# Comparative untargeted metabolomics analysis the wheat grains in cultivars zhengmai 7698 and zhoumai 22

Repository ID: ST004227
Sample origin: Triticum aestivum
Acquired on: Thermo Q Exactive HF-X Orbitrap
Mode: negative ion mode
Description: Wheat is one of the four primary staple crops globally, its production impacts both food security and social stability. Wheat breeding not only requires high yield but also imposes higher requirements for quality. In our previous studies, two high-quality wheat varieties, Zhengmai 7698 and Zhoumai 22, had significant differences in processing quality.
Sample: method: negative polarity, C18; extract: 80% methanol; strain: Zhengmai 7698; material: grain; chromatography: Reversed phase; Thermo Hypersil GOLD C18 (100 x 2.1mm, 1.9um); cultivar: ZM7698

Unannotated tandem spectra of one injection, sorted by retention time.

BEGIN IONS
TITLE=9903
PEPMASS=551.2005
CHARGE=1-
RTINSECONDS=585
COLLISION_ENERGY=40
483.274 100
255.233 87
152.995 30
214.075 21
279.233 16
415.226 10
78.958 9
300.981 5
483.208 5
255.205 3
227.035 3
396.717 1
105.986 1
END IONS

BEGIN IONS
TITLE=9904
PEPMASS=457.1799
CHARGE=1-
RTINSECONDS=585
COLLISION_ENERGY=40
321.205 100
112.984 76
253.217 75
300.988 39
109.066 31
340.148 10
107.050 10
227.005 9
220.751 9
448.835 9
318.833 9
395.337 8
70.905 8
86.997 7
END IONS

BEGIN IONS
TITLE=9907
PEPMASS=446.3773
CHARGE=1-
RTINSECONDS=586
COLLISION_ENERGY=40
174.955 100
163.076 55
146.960 52
242.943 49
300.995 19
310.933 7
373.410 4
118.966 4
223.095 4
271.090 3
125.068 3
398.035 3
123.045 3
211.962 3
158.818 3
388.769 3
158.835 3
50.981 3
END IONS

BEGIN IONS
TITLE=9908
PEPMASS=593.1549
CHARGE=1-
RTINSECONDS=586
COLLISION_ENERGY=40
112.984 100
321.205 62
253.218 43
300.997 29
152.996 16
213.266 14
180.974 14
389.193 11
213.231 10
213.202 9
241.275 9
96.103 9
END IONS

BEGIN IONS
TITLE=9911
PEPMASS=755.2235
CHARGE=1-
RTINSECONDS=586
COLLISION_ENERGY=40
279.233 100
152.995 90
78.958 76
295.230 37
300.996 35
277.221 23
255.235 23
504.006 22
484.553 18
674.835 18
END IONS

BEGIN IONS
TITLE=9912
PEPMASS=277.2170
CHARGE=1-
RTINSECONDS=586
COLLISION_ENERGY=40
233.193 100
192.991 99
228.992 86
256.985 84
216.992 77
209.006 61
188.998 58
205.161 54
146.083 53
76.031 43
END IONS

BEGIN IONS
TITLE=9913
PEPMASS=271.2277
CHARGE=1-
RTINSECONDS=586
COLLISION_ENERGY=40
271.228 100
225.222 41
204.992 7
202.994 5
230.989 5
250.995 5
186.999 5
166.994 3
72.076 3
END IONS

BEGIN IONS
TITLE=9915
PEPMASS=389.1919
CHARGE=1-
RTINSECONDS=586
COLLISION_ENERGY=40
321.205 100
253.218 83
112.984 68
300.991 61
109.973 11
57.898 9
109.854 9
64.942 8
END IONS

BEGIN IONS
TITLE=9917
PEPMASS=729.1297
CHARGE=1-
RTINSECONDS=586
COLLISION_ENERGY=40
300.979 100
279.235 29
78.958 28
653.788 21
57.018 21
446.726 20
216.004 20
281.348 20
372.805 19
94.074 17
108.031 16
END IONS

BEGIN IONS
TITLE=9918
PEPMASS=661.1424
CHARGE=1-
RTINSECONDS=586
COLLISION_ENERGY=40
301.012 100
300.969 97
112.985 32
269.257 28
274.951 27
82.964 24
77.996 23
END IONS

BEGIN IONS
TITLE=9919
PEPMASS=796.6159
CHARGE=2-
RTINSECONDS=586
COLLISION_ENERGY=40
221.620 100
300.971 94
301.014 88
221.642 74
694.992 68
309.315 66
221.599 66
168.424 49
485.890 47
113.023 46
224.683 43
END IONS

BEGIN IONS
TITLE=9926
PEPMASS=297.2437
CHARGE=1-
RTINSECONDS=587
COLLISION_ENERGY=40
297.244 100
251.238 20
149.008 18
160.978 12
264.989 9
132.982 8
276.993 6
92.927 5
256.987 5
228.990 5
209.004 4
281.019 3
228.967 3
116.987 3
132.971 2
106.938 2
END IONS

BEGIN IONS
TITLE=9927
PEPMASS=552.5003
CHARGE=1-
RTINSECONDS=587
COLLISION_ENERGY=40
484.277 100
552.500 75
256.236 56
255.233 29
152.995 25
225.222 12
78.959 10
300.973 10
416.237 8
280.241 8
483.282 5
154.000 5
253.221 3
296.263 3
171.007 3
279.239 3
106.924 3
301.045 2
END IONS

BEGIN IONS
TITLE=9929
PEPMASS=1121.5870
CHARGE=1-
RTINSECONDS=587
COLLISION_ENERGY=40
301.011 100
300.968 68
711.527 55
555.302 32
112.985 28
478.980 27
399.973 26
END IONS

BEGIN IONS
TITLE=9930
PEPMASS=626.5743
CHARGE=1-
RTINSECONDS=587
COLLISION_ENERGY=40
626.574 100
281.290 17
300.981 16
327.295 16
370.339 6
189.028 6
280.035 6
366.420 6
421.451 5
282.344 5
243.790 5
END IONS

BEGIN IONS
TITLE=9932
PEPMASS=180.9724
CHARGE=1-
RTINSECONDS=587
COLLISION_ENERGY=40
112.984 100
149.009 2
101.024 2
59.013 2
166.028 2
71.013 1
84.990 1
89.024 1
END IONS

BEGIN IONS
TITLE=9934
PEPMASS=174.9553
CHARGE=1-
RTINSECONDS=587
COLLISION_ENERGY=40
146.960 100
118.965 29
174.955 17
160.976 5
132.981 1
146.988 1
102.970 1
END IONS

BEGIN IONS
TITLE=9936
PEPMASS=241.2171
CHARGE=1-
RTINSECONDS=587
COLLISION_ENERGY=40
241.217 100
104.953 3
225.026 2
213.872 2
213.894 2
110.974 2
220.986 1
154.993 1
221.006 1
213.845 1
END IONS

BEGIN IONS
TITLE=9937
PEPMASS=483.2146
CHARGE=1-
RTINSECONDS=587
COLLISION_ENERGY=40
255.233 100
152.995 33
78.958 12
279.233 4
227.032 4
415.227 2
171.005 2
301.009 1
END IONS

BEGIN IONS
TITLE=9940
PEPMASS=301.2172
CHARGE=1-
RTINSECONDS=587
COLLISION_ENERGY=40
301.217 100
164.927 4
136.933 2
284.995 2
240.992 1
260.999 1
197.005 1
280.985 1
112.985 1
214.994 1
281.006 1
END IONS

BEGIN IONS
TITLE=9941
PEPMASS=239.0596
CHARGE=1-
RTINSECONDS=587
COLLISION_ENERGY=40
223.028 100
102.956 41
91.021 7
74.989 6
223.005 4
239.063 4
149.010 3
218.990 3
222.993 3
112.986 3
190.994 2
206.999 2
178.995 2
199.001 2
195.141 2
93.001 1
188.866 1
END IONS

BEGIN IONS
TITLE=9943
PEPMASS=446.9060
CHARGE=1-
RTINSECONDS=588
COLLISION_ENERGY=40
174.955 100
163.076 58
242.943 43
146.960 43
279.233 9
301.001 8
225.010 4
118.966 4
310.935 4
135.081 2
164.081 2
208.978 1
160.978 1
55.018 1
123.045 1
154.186 1
81.034 1
53.893 1
END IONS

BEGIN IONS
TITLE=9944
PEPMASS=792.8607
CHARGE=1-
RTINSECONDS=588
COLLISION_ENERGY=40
300.988 100
112.985 45
210.001 29
244.945 29
202.250 27
END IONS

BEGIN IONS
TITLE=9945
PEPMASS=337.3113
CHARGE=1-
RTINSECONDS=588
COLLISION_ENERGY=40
337.312 100
215.200 6
96.959 5
300.986 2
132.979 1
276.991 1
316.985 1
225.222 1
296.996 1
79.956 1
291.267 1
293.284 1
240.990 1
END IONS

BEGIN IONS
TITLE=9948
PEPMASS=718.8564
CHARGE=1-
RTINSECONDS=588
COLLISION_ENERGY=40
215.069 100
301.001 26
174.957 14
62.405 14
158.377 9
170.477 8
74.270 7
96.434 7
199.681 7
55.534 7
71.668 7
70.501 7
56.857 7
61.878 7
END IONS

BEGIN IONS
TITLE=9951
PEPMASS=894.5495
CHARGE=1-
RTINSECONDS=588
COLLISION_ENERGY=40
301.002 100
112.986 37
470.451 35
102.016 33
642.785 33
842.581 32
699.752 29
142.049 26
END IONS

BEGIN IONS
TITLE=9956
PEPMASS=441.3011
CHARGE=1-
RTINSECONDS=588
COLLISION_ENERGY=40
441.301 100
397.311 71
109.065 21
107.049 14
382.286 9
289.255 8
300.978 7
174.955 6
271.207 5
379.308 5
369.285 4
304.920 4
146.962 3
287.243 3
423.336 2
381.284 2
236.949 1
183.988 1
104.094 1
146.853 1
148.086 1
114.873 1
66.023 1
END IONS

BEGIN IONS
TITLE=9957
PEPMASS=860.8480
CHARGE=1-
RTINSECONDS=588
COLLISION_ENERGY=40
216.814 100
300.971 19
301.004 18
489.236 17
END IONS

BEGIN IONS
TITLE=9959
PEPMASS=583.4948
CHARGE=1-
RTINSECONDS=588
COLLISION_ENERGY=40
174.955 100
242.943 47
146.960 41
310.931 23
253.217 15
378.918 7
217.034 7
217.060 4
118.966 2
301.007 2
300.974 2
130.966 1
161.802 1
END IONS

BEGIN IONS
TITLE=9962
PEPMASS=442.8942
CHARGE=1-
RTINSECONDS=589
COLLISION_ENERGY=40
398.315 100
102.956 74
238.932 32
109.065 29
301.006 22
112.986 16
170.945 13
107.050 11
383.296 10
300.964 9
399.325 9
380.311 9
370.286 6
290.261 6
306.921 6
180.974 6
110.069 6
349.387 5
377.116 5
429.682 5
END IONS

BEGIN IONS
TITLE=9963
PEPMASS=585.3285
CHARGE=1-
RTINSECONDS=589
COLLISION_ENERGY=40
159.084 100
300.997 14
174.957 8
242.946 6
74.990 6
161.065 5
159.108 5
213.218 5
449.155 4
244.950 4
282.165 4
85.981 4
213.251 4
85.119 4
52.926 4
END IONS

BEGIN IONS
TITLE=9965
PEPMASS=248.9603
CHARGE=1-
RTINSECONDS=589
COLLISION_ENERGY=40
112.985 100
180.973 4
112.961 2
END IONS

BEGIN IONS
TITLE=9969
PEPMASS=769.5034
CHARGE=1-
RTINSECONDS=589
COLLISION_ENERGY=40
279.233 100
281.248 46
282.252 37
280.241 24
300.974 19
78.958 15
152.997 12
191.890 9
769.495 9
388.432 8
196.838 7
253.777 7
END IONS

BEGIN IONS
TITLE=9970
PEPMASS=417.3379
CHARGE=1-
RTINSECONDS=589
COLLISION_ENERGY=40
417.339 100
281.240 38
389.342 18
279.232 15
280.236 13
108.021 12
152.994 8
217.893 7
217.866 5
153.998 3
78.958 3
376.991 2
300.981 2
396.997 2
396.447 2
END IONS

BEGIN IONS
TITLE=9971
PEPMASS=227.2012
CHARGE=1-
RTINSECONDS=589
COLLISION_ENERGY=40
227.201 100
158.978 48
130.983 35
152.995 21
216.085 10
114.988 8
210.973 8
78.958 7
102.988 6
142.992 6
178.995 4
163.000 4
206.989 3
70.998 3
86.993 3
207.009 2
92.995 2
216.111 2
181.073 2
140.996 2
187.000 2
159.981 1
69.047 1
END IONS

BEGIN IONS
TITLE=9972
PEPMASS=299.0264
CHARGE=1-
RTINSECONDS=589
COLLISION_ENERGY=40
299.026 100
282.995 54
255.233 47
150.988 24
266.964 14
269.252 7
253.257 7
253.221 7
208.978 7
278.991 6
152.969 5
59.013 5
268.947 4
79.957 4
149.010 4
225.010 3
238.995 3
281.017 3
108.887 2
190.993 2
END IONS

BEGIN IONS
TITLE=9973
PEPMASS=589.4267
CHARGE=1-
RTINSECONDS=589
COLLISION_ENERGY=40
112.984 100
248.960 50
316.948 25
180.972 19
589.426 9
133.029 4
384.937 3
300.992 2
574.412 1
END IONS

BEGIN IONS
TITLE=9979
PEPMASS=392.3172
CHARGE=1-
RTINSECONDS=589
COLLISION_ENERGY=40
130.086 100
392.317 99
128.107 3
348.327 3
END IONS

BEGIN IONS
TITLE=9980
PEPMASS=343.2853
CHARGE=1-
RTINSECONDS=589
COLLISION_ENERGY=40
343.286 100
72.992 26
75.008 9
300.974 1
END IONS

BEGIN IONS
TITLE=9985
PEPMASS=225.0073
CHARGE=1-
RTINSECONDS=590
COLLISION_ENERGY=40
225.010 100
208.976 87
74.990 11
204.990 9
89.023 8
150.990 6
208.955 4
217.925 4
157.013 4
93.001 3
149.011 3
179.057 3
176.998 2
74.985 2
92.995 2
151.007 2
178.930 2
76.987 2
217.964 2
130.993 2
79.957 2
185.003 1
140.998 1
76.969 1
52.027 1
END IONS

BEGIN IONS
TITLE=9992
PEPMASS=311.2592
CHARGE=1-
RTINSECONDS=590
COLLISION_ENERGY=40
311.259 100
174.955 54
146.960 29
267.269 8
149.096 5
214.070 5
242.943 4
118.965 4
293.248 3
214.044 3
71.049 2
239.240 2
183.014 2
174.930 2
301.007 2
265.258 2
57.034 2
174.977 1
251.240 1
160.977 1
271.005 1
69.034 1
290.990 1
78.958 1
83.050 1
130.966 1
END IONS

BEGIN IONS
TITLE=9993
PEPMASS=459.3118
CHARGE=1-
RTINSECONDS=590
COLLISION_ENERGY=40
415.322 100
83.049 86
125.060 69
423.328 49
300.985 30
343.305 20
51.034 10
441.336 9
69.034 8
123.045 6
152.997 5
END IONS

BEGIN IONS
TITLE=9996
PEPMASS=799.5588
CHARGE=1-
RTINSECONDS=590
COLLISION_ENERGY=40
301.010 100
300.961 54
710.465 41
255.236 39
705.289 38
128.078 37
204.934 34
END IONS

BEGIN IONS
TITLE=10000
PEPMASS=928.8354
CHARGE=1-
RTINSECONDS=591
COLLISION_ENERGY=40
300.989 100
521.859 37
347.321 34
205.224 32
92.059 31
208.848 31
END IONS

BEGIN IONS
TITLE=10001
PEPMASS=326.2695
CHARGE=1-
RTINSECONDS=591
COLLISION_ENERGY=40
217.212 100
300.986 24
183.014 18
164.873 12
74.024 11
END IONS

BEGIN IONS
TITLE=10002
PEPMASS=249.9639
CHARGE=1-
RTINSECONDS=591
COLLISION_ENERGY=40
112.984 100
113.988 96
213.881 32
213.860 26
217.209 21
213.902 15
181.977 8
206.163 7
213.834 6
217.174 6
217.240 6
213.929 5
205.161 5
104.081 4
END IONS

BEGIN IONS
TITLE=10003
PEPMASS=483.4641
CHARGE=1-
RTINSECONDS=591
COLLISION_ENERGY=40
255.233 100
152.995 30
78.958 11
227.032 4
301.007 2
171.005 2
END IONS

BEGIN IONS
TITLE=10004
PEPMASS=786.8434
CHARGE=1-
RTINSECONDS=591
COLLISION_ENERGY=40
213.928 100
301.009 20
213.902 18
300.968 16
470.338 8
656.626 7
541.310 7
648.587 7
628.275 6
64.025 5
END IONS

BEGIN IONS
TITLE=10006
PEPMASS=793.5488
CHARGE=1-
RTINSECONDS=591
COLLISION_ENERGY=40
300.983 100
281.252 33
279.234 24
439.048 24
377.447 23
221.838 22
191.165 22
71.083 19
END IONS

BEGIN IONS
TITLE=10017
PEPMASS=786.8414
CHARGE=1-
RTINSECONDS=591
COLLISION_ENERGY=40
214.950 100
214.923 70
300.996 45
361.684 14
300.961 13
176.986 13
72.066 12
END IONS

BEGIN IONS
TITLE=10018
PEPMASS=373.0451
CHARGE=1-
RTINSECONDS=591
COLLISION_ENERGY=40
357.015 100
225.007 63
208.975 35
214.921 25
358.997 21
174.957 17
236.951 16
146.961 15
214.962 15
304.915 10
340.986 9
282.998 8
300.974 7
228.991 6
214.994 6
91.021 6
155.107 5
215.058 5
264.992 5
150.988 5
91.070 4
END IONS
